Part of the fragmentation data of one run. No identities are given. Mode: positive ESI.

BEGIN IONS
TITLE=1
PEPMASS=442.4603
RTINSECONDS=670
201.9838 8
282.3166 11
300.3185 16
338.3213 8
338.3773 69
339.3866 23
340.3931 100
341.3971 30
353.1832 9
356.3871 50
357.3954 12
424.4475 37
439.4633 13
440.4653 10
END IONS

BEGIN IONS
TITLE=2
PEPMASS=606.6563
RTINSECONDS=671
179.1850 4
267.2651 9
296.3304 12
323.3376 14
324.3382 4
328.3604 6
338.3815 4
340.3956 5
352.3604 7
352.3901 6
590.6248 6
590.6605 7
604.6444 8
606.6555 100
END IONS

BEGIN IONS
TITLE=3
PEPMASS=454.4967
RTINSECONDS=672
216.2364 11
256.2636 9
280.3011 9
282.3154 79
283.3183 12
284.3303 39
298.3133 25
300.3285 77
301.3274 10
328.3406 10
328.3645 14
338.3813 13
452.4702 12
452.5153 100
END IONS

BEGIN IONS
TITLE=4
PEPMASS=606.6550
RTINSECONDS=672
213.0663 4
267.2637 8
282.3142 8
284.3366 5
296.3354 12
298.3105 4
323.3418 8
327.3490 4
328.3609 12
352.3885 5
356.3961 5
590.6690 6
604.6601 11
606.6585 100
END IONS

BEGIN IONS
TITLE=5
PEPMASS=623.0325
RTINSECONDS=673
282.2784 15
300.2834 14
300.3266 47
301.3278 12
393.9778 12
395.9671 14
413.9929 11
455.9921 25
475.9967 18
477.9908 18
540.0086 95
558.0303 21
620.7070 100
623.0283 74
END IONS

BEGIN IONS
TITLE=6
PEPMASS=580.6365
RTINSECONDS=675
268.2659 8
268.3000 9
268.3185 10
282.3176 8
284.2888 10
285.3370 8
296.3295 14
324.3627 9
340.3889 11
562.6456 11
578.5549 10
578.6238 72
578.6557 57
580.6353 100
END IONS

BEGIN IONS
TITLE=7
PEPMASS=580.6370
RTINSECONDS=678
268.3002 13
284.3228 7
296.3244 7
300.3257 9
312.3135 7
312.3626 7
324.3045 7
325.3620 14
326.3734 8
352.3938 16
478.9588 11
562.6104 12
578.6525 89
580.6353 100
END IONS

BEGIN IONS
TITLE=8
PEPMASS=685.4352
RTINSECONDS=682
117.9677 7
123.0462 7
132.0877 7
268.3056 8
282.2727 6
409.1494 5
497.3825 6
619.5710 7
685.4361 100
END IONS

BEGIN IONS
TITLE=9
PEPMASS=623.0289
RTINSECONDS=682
282.2799 28
300.2884 30
300.3271 84
301.3238 18
415.9720 29
475.9903 23
477.9914 60
478.9845 19
540.0076 100
558.0133 30
604.6251 17
620.7075 85
621.4105 28
623.0355 100
END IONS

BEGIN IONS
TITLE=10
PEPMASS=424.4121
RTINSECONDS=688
181.0601 19
215.0587 17
296.3333 25
300.3198 38
301.3271 17
310.3476 26
338.2899 20
338.3795 100
339.3806 28
340.3879 18
352.4008 16
366.4029 17
382.4011 19
422.4595 17
END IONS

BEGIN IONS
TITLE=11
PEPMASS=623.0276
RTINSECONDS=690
125.9948 12
282.2794 14
300.3305 51
301.3280 14
331.9567 27
351.9553 14
393.9677 25
455.9930 29
475.9908 27
477.9887 35
540.0037 100
558.0087 20
620.7094 58
623.0313 88
END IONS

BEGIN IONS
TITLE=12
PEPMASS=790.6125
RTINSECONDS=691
124.0881 9
167.0605 5
305.2291 5
420.2674 15
421.2727 5
513.3726 5
722.6227 100
723.6342 61
724.6379 9
725.6467 5
END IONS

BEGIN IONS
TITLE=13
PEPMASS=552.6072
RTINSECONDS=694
267.2658 6
272.2944 14
284.3311 13
296.3302 39
297.3272 6
298.3076 7
298.3437 9
314.3076 6
338.3791 9
356.3891 45
357.3922 12
534.5851 11
550.6254 100
552.6054 73
END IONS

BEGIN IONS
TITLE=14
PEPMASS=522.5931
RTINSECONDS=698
204.0198 4
267.2747 6
268.3007 20
270.3133 4
272.2925 5
282.3222 4
296.3335 8
328.3544 13
329.3670 4
356.3864 4
506.5620 6
520.5437 4
520.5842 8
522.5919 100
END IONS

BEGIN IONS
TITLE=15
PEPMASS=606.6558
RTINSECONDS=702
207.1324 4
267.2678 3
270.3208 3
296.3346 5
310.3042 5
323.3282 9
328.3521 8
352.3503 3
352.3885 12
370.3388 4
590.6440 4
604.6325 4
604.6705 4
606.6539 100
END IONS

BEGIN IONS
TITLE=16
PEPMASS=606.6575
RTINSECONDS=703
267.2657 6
270.3163 3
282.3124 5
283.2872 4
298.2977 7
298.3530 4
323.3291 5
328.3625 8
352.3982 9
353.3847 3
370.3658 4
597.5973 3
604.6282 4
606.6508 100
END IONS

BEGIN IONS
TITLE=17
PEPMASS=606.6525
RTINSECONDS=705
267.2638 13
280.2650 4
285.1319 4
296.3355 11
311.2954 4
323.3339 8
326.3665 4
328.3586 6
340.3908 10
352.3973 6
354.3845 8
391.0520 4
604.6094 4
606.6545 100
END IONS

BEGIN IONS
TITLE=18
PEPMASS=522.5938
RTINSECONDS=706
203.0252 5
223.0656 4
254.2841 4
268.2992 8
270.3189 5
277.1344 5
282.3131 4
296.3285 23
328.3522 7
356.3814 8
408.4524 5
506.5790 5
520.5768 8
522.5880 100
END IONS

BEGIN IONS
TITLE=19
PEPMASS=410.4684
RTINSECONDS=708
153.0504 5
194.0820 5
249.1612 6
270.3114 6
279.0538 5
279.1305 7
282.3165 9
353.3925 7
394.4298 17
410.4724 100
END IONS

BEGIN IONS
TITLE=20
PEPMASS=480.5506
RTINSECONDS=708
98.0686 4
142.9686 4
156.1457 4
174.1839 3
282.3094 7
300.3233 7
323.3283 8
328.3571 5
329.3611 7
338.3721 7
353.3494 4
356.3823 7
478.5089 3
480.5516 100
END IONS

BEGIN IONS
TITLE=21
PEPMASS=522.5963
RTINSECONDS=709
97.1060 4
107.0539 5
256.2977 5
267.2694 11
268.2989 23
269.3053 11
282.3141 5
284.3241 7
296.3349 18
328.3492 10
483.0013 5
506.5624 13
520.5664 10
522.5928 100
END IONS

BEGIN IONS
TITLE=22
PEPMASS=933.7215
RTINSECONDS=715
121.1026 8
135.1166 11
243.2025 7
245.2204 8
277.2149 6
335.2159 18
474.2903 6
599.4802 7
603.5324 14
616.4993 8
637.4790 12
639.4710 7
653.4531 7
933.7109 100
END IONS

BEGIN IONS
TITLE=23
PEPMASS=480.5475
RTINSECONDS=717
95.0885 3
203.0357 3
212.2059 3
256.3061 4
284.3312 5
300.3213 3
310.3528 4
323.3225 4
328.3546 15
329.3574 7
356.3824 5
393.2166 4
478.5475 4
480.5463 100
END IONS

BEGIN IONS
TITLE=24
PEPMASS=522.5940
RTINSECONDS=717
172.1676 5
209.0880 4
267.2647 7
268.2947 14
270.3168 6
284.3346 5
296.3286 10
300.3248 5
328.3618 6
352.3875 5
356.3875 5
506.5714 4
520.5795 8
522.5931 100
END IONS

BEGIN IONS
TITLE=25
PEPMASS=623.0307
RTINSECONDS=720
282.2776 24
300.2909 16
300.3247 100
331.9628 19
393.9760 19
415.9677 19
455.9920 22
476.0094 18
477.9920 39
540.0063 87
558.0120 28
620.7086 100
621.4221 27
623.0383 88
END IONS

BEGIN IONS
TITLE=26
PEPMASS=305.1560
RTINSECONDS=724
184.1276 3
195.0572 4
212.2394 6
245.1073 4
246.2085 4
261.0456 4
303.2851 3
305.1569 100
END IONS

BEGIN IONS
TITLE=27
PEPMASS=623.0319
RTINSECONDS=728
300.2867 11
331.9519 15
351.9625 11
393.9702 21
413.9764 18
415.9686 10
455.9858 15
457.9808 10
475.9949 29
477.9858 38
540.0034 100
558.0218 29
620.7066 22
623.0318 85
END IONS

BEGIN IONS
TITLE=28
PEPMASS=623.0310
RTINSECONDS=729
289.9418 8
331.9555 10
351.9590 9
393.9695 23
413.9766 13
415.9722 14
455.9908 16
475.9927 16
477.9896 39
540.0055 100
541.0081 9
558.0186 27
620.7021 11
623.0323 98
END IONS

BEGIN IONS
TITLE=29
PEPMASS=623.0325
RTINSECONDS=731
290.9243 7
331.9543 10
351.9591 9
393.9679 16
413.9769 18
415.9732 13
455.9859 22
457.9819 9
475.9913 22
477.9892 44
540.0064 95
541.0085 12
558.0159 30
623.0318 100
END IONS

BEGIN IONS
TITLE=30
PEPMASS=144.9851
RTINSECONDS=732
103.9630 9
105.9570 12
115.0552 6
121.9702 100
122.9666 9
123.9677 37
131.9651 8
132.0723 7
133.9669 12
END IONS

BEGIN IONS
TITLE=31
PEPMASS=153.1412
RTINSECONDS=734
96.0861 7
109.0815 4
110.0830 3
111.0578 5
111.0982 6
112.0447 3
112.1072 4
122.0958 4
123.0973 5
125.1080 4
136.0890 10
137.1007 3
139.0641 3
153.1431 100
END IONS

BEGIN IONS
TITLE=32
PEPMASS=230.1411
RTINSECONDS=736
104.0588 3
107.0657 25
108.0714 3
124.0912 30
125.0946 3
148.0894 45
149.0878 17
150.0860 3
172.0884 12
189.1147 27
190.0809 2
190.1095 5
214.1052 4
230.1395 100
END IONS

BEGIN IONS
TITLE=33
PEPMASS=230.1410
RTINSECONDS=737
107.0655 21
108.0725 3
124.0904 39
125.0946 4
148.0905 33
149.0865 26
150.0855 2
172.0920 7
187.0995 2
189.1149 14
190.1207 2
213.1122 2
230.1403 100
END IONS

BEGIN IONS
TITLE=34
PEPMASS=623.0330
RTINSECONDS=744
289.9431 6
331.9545 10
351.9589 8
393.9699 23
413.9744 11
415.9726 13
455.9878 17
457.9810 6
475.9938 20
477.9891 40
540.0061 92
541.0074 13
558.0162 32
623.0333 100
END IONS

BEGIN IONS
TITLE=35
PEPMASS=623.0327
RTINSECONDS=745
289.9431 6
331.9540 13
351.9597 10
393.9699 25
413.9778 14
415.9717 14
455.9869 18
457.9800 7
475.9935 22
477.9879 41
540.0056 100
541.0085 11
558.0172 34
623.0331 95
END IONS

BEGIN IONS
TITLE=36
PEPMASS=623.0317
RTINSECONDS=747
269.9384 5
331.9519 13
351.9606 9
393.9691 21
413.9774 15
415.9734 13
455.9868 22
457.9809 6
475.9924 21
477.9902 36
540.0056 100
541.0094 10
558.0174 32
623.0320 90
END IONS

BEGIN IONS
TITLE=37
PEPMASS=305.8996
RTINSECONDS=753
131.9795 15
150.9839 12
172.8636 13
198.8996 11
208.8878 15
224.8959 15
225.8974 9
226.8942 100
227.8948 16
232.9059 7
239.9286 7
253.8857 15
254.8947 7
282.8856 9
END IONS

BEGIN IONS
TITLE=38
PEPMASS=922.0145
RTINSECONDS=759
177.9841 2
200.9567 3
230.8863 2
250.9325 4
256.8783 2
266.9132 4
284.9185 3
534.8301 3
602.0204 2
622.0345 11
677.9767 5
705.9722 6
778.5136 2
922.0127 100
END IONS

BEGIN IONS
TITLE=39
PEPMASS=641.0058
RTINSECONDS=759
233.0710 16
336.8094 14
354.8911 15
431.3216 19
497.8383 14
500.1738 18
526.7270 14
540.0098 22
548.1915 16
602.0222 100
603.0205 21
612.8156 14
622.0289 19
640.9962 13
END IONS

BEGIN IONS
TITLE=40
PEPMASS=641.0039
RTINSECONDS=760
132.9727 9
268.9553 14
292.9777 9
358.9722 11
447.2066 9
454.7522 12
480.0871 9
496.3348 12
522.7527 11
553.8405 10
573.3527 9
602.0278 100
603.0231 22
622.0513 22
END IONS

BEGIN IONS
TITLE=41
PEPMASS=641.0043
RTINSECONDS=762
236.9916 6
311.9646 8
373.9735 8
375.9536 7
466.2937 6
511.6742 7
515.3679 7
539.9531 7
539.9981 9
561.9987 6
586.0259 7
602.0203 100
603.0331 18
622.0287 12
END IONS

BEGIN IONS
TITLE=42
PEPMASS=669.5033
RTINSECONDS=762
540.0112 15
602.0256 17
622.0297 100
623.0338 17
649.4835 4
END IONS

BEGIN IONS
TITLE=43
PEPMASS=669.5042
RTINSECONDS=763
540.0057 13
582.0152 4
602.0216 24
621.9546 5
622.0323 100
623.0292 23
624.0292 4
END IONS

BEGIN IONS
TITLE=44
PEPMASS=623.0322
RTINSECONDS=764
289.9424 6
331.9532 12
351.9602 9
393.9696 25
413.9767 17
415.9719 14
455.9865 20
457.9822 7
475.9927 24
477.9895 39
540.0058 100
541.0087 11
558.0174 32
623.0330 94
END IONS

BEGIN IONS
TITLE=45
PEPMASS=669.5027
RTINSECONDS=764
540.0136 9
602.0220 17
622.0306 100
623.0275 17
624.0466 4
640.9857 5
END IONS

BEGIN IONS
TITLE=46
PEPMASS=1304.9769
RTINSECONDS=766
622.0197 36
623.0189 12
660.6590 6
683.9440 17
684.9440 7
685.9283 8
701.9647 100
702.9608 21
703.9662 31
787.7963 6
841.4046 6
1159.0868 6
1224.8705 5
1304.9652 20
END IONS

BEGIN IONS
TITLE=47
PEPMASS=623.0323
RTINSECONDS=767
289.9436 7
331.9526 11
351.9590 10
393.9693 25
413.9757 14
415.9715 13
455.9867 22
457.9829 7
475.9928 25
477.9889 41
540.0053 100
541.0094 12
558.0164 37
623.0315 95
END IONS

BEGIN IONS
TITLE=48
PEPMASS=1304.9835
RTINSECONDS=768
256.9272 6
539.2935 8
595.1179 8
622.0271 36
623.0191 9
683.9620 24
684.9585 7
701.9589 100
702.9564 21
703.9728 38
711.9595 21
713.9830 6
1211.2614 6
1304.9766 21
END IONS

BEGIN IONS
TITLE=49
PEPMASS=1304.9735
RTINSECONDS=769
592.0132 6
622.0259 30
623.0233 10
639.9733 5
683.9575 5
685.9473 5
701.9598 100
702.9456 13
703.9598 35
711.9550 9
1065.4991 6
1074.4357 5
1086.6189 6
1304.9744 15
END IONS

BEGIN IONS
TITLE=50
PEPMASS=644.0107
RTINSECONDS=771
393.9626 7
477.9886 8
518.0045 11
521.9943 7
540.0142 7
563.0229 9
582.0220 14
583.0123 6
602.0226 81
603.0267 23
617.9565 15
622.0240 25
637.9824 10
644.0095 100
END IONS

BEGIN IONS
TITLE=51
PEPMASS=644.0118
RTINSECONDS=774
248.9872 6
455.9840 9
497.9963 8
520.9887 7
539.9988 11
542.0300 6
582.0197 8
599.9750 7
602.0227 100
603.0229 15
617.9512 11
622.0232 8
639.9741 8
644.0160 75
END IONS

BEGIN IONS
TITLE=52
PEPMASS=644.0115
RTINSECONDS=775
309.9530 11
332.8302 9
373.9527 9
409.9856 8
518.0104 15
522.0000 11
538.0137 7
540.0035 8
582.0099 28
602.0234 100
603.0237 20
622.0336 13
639.9761 8
644.0082 69
END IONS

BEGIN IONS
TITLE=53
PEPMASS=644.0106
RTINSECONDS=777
227.9896 8
254.9433 9
266.9599 7
285.9651 7
501.9801 7
518.0048 15
540.0062 11
542.0142 11
582.0041 11
602.0213 78
603.0147 17
622.0137 11
637.9726 7
644.0054 100
END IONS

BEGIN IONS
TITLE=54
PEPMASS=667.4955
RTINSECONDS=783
602.0130 12
622.0289 100
623.0320 19
648.9798 5
END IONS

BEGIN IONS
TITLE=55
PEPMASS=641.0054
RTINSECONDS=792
391.9727 5
518.0081 15
521.9716 5
555.8992 6
562.0021 4
582.0160 8
601.8936 5
602.0229 100
603.0253 8
604.0255 11
615.5627 4
620.9536 6
622.0279 9
641.0033 9
END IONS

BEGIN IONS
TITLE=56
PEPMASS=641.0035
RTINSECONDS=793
229.9218 5
327.9955 5
331.0184 6
393.9703 5
394.9461 5
518.0109 5
519.9894 6
529.1912 5
540.0095 10
582.0114 11
602.0261 100
603.0253 19
637.9670 4
640.9974 12
END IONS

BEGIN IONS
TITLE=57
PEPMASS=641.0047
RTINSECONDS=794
318.9937 5
519.9969 6
540.7587 5
582.0154 10
601.9435 5
602.0206 100
603.0268 12
637.9731 4
END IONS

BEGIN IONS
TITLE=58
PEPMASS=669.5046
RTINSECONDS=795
269.9985 4
539.9860 6
540.0187 8
602.0334 10
622.0308 100
623.0335 16
641.0056 7
END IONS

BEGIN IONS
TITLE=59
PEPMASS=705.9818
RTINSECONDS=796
455.9879 9
533.9780 6
539.9996 8
582.0137 23
583.0282 7
602.0184 36
603.0301 8
643.9327 8
644.0114 100
645.0143 29
659.9863 6
678.0203 7
685.9950 13
705.9844 79
END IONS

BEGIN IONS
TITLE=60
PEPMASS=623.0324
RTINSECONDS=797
289.9444 6
331.9539 12
351.9604 8
393.9700 21
413.9760 15
415.9727 13
455.9872 20
457.9825 6
475.9928 25
477.9885 41
540.0055 100
541.0078 11
558.0168 32
623.0322 92
END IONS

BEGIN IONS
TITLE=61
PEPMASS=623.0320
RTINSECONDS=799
289.9427 6
331.9527 12
351.9590 9
393.9703 21
413.9765 16
415.9716 14
455.9873 19
457.9825 6
475.9920 23
477.9888 38
540.0051 100
541.0080 11
558.0167 32
623.0318 96
END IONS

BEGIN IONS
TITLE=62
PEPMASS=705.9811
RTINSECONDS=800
184.9996 6
375.2164 6
404.7828 7
555.8683 6
582.0184 10
602.0234 18
602.9624 7
617.9841 6
622.0286 19
644.0081 100
645.0037 20
665.9596 6
685.9786 7
705.9834 42
END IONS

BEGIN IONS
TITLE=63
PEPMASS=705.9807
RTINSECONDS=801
247.0430 6
257.1146 6
392.7514 7
528.6251 6
540.0023 7
558.0007 8
570.7009 6
579.9686 5
582.0096 9
602.0222 67
622.0441 7
644.0134 100
645.0189 24
705.9846 63
END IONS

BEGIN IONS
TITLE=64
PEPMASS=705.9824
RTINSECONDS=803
469.0732 6
540.0030 7
571.9614 6
582.0135 8
601.9803 8
602.0273 40
603.0349 17
622.0333 10
644.0117 100
645.0292 12
646.0153 6
677.9972 6
685.9975 8
705.9847 60
END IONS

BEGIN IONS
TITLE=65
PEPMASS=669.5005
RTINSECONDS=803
478.0023 7
478.9908 5
520.0023 5
540.0110 12
602.0288 9
621.9466 9
622.0284 100
623.0264 10
624.0423 5
END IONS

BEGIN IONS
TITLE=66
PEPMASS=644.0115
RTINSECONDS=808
136.0633 5
165.0275 7
442.8727 6
455.9827 7
482.9361 6
517.9996 12
540.0108 6
561.9910 7
582.0112 7
599.9692 7
602.0249 55
639.9860 7
640.9990 13
644.0128 100
END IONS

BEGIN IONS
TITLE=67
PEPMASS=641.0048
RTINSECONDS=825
351.9651 6
455.9924 9
457.9974 5
540.0103 7
582.0054 7
602.0237 100
603.0283 21
604.0211 4
637.9650 5
641.0043 15
END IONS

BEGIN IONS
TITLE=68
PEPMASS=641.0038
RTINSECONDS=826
289.8983 4
345.0110 4
455.9816 7
518.0294 5
538.0036 6
540.0079 9
562.0093 9
602.0192 100
603.0402 12
604.0230 4
640.9971 11
END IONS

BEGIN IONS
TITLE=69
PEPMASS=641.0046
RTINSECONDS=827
332.9305 5
455.9773 5
456.0072 7
477.9797 7
540.0064 9
542.0090 4
582.0342 7
601.9539 6
602.0184 100
603.0212 12
605.0307 4
641.0045 10
END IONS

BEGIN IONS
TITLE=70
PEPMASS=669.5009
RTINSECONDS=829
540.0009 7
602.0193 14
622.0264 100
623.0388 34
624.0406 5
641.0131 5
END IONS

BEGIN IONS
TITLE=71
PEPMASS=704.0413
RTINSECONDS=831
133.9726 6
262.9162 6
346.9209 6
393.9884 5
469.9210 6
601.9442 9
602.0276 56
603.0362 20
622.0433 6
633.0074 6
641.0145 7
644.0072 100
645.0229 9
685.9763 17
END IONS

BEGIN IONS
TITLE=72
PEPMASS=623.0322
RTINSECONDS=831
289.9435 7
331.9534 13
351.9590 9
393.9697 23
413.9763 15
415.9715 15
455.9867 19
457.9824 7
475.9933 25
477.9886 40
540.0059 100
541.0084 11
558.0159 34
623.0315 94
END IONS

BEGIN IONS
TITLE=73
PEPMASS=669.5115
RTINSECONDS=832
539.9918 10
602.0204 9
617.9771 5
622.0295 100
623.0269 31
623.9500 5
624.0359 7
641.0103 5
647.9835 5
END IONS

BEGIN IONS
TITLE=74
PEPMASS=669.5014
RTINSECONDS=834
123.9917 4
207.9875 5
311.9484 4
382.2279 4
511.7891 5
540.0059 20
558.0431 5
602.0150 8
622.0315 100
623.0266 21
641.0022 6
END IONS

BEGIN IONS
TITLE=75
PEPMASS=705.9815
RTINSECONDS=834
156.9998 5
351.9548 5
406.8522 6
477.9847 7
582.0326 8
602.0239 28
604.0104 6
622.0322 8
644.0091 100
645.0162 11
665.9613 6
677.9829 5
685.9889 9
705.9802 46
END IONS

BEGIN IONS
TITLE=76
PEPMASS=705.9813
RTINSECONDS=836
330.9732 5
355.0704 6
442.9432 5
540.0189 6
582.0239 9
602.0164 30
603.0441 9
622.0353 18
628.2943 6
644.0079 100
645.0182 13
659.9751 5
677.9860 9
705.9802 47
END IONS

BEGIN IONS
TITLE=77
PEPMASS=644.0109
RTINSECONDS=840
243.0240 7
309.9484 7
373.9752 6
454.0004 6
499.9861 7
518.0084 9
537.9971 7
557.9415 6
562.0070 6
581.9991 7
582.0350 10
602.0242 68
603.0270 16
644.0142 100
END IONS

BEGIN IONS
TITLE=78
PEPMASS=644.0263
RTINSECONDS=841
307.9726 6
333.9476 6
456.0012 11
518.0109 10
520.0131 10
542.0087 8
554.8037 6
562.0054 8
582.0228 12
602.0328 55
603.0294 15
617.9941 6
637.9934 12
644.0266 100
END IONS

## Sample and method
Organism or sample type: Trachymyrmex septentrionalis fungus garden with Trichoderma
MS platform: impact
Study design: Extracts of Trachymyrmex septentrionalis fungus garden and ants (adults, and treated groups) colonized or treated with three Trichoderma strains, compared with PBS control. The design aims to profile metabolites produced by Trichoderma in fungus gardens.
Material: fungus garden
Extract: dichloromethane-methanol 2:1
Treatment: Trichoderma sp. JKS1884
Title: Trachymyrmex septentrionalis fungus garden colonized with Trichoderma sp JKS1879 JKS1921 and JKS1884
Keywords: Fungus garden, Trichoderma
